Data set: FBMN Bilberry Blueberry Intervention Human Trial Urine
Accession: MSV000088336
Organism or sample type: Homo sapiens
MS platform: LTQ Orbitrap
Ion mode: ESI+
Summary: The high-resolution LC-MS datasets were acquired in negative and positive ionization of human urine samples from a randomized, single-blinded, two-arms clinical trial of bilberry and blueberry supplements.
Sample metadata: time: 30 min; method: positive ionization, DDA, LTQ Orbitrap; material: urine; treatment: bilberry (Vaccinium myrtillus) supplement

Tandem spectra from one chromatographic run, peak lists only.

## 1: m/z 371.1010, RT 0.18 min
m/z	norm. int.
128.9442	7.95
128.9625	7.21
129.0014	8.29
129.0468	7.25
143.0329	9.01
191.7679	9.44
192.7713	7.33
192.7899	9.47
192.8644	8.00
262.7545	8.89
307.6805	8.45
341.3948	30.79
343.1902	8.54
355.0692	100.00

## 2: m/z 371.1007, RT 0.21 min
m/z	norm. int.
128.9278	7.12
128.9567	10.74
128.9716	9.67
128.9991	9.13
129.0463	9.71
143.0275	14.23
192.7794	10.14
192.8453	10.62
192.9264	8.09
262.7380	11.55
341.4047	38.48
343.1698	11.99
348.9345	7.85
355.0690	100.00

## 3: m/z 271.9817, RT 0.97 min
m/z	norm. int.
128.8815	6.38
128.9219	5.15
128.9550	7.14
128.9712	4.71
128.9890	5.44
129.0325	4.43
143.0307	10.18
152.0215	100.00
158.9213	61.62
168.1517	3.82
192.7787	4.24
192.8583	3.55
192.9133	3.85
262.7376	9.58

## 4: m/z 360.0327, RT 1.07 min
m/z	norm. int.
128.9075	7.39
128.9404	6.84
128.9547	6.77
128.9839	6.80
129.0062	6.06
143.0302	11.40
168.0059	6.99
186.0157	100.00
192.8018	7.42
192.8315	6.10
192.8796	6.30
262.7376	8.72
341.3631	35.38
343.1654	10.04

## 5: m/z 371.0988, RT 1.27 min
m/z	norm. int.
128.8911	10.63
128.9314	21.26
128.9649	15.55
129.0423	11.91
136.0613	16.99
143.0194	18.81
192.7721	13.79
192.7958	9.46
262.7382	13.77
341.3472	50.83
343.1642	13.43
348.9224	10.11
353.1674	10.63
355.0695	100.00

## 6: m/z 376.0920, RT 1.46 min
m/z	norm. int.
128.9042	4.72
128.9372	5.65
128.9541	5.33
143.0231	6.82
173.0598	6.87
244.0491	100.00
260.1965	8.40
262.7457	4.66
318.3637	3.70
341.3156	19.48
341.4223	3.59
343.1795	4.56
348.9382	3.68
353.1829	10.15

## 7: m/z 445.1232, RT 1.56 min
m/z	norm. int.
128.8933	15.10
128.9010	9.56
128.9307	11.01
128.9836	16.25
128.9936	12.68
143.0276	19.49
192.7984	9.72
262.7449	15.99
341.2371	8.61
341.2932	11.01
341.3478	49.51
343.1797	14.88
353.1895	8.30
429.0883	100.00

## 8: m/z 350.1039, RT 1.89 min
m/z	norm. int.
130.0649	7.50
143.0350	6.97
170.0596	14.93
184.0754	12.82
191.7698	7.56
200.0704	9.24
212.0703	7.12
230.0806	24.19
275.0691	44.70
284.0912	59.57
296.0907	8.39
314.1027	15.81
332.1121	100.00
341.3503	20.67

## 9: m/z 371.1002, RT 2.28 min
m/z	norm. int.
128.8874	8.01
128.8994	7.68
128.9285	9.39
128.9582	8.84
129.0039	10.69
143.0329	12.07
192.7868	8.44
262.7464	8.58
318.3765	6.92
341.3419	36.74
343.1755	10.45
353.1429	20.64
353.2042	7.79
355.0690	100.00

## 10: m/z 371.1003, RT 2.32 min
m/z	norm. int.
128.8838	7.73
128.8966	6.81
128.9057	6.73
128.9561	7.86
143.0348	13.05
191.7691	13.35
262.7421	8.62
307.6808	7.27
341.3545	29.79
341.3891	6.49
343.1737	9.53
353.1448	10.31
353.2041	7.95
355.0688	100.00

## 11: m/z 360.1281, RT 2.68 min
m/z	norm. int.
128.8878	14.86
128.9223	19.76
128.9666	9.32
128.9832	11.25
143.0305	17.33
184.0965	100.00
192.8407	9.92
262.7505	18.03
307.6740	10.30
341.3012	18.63
341.3491	53.03
341.3967	12.70
343.1857	17.13
353.1968	9.50

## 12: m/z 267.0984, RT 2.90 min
m/z	norm. int.
70.9213	17.32
76.9162	11.01
128.8975	11.70
128.9301	12.08
128.9386	10.63
128.9727	15.75
143.0250	20.67
173.0619	20.61
192.7877	12.43
207.0066	13.43
249.0858	22.80
250.0702	100.00
262.7523	15.44
267.0966	31.35
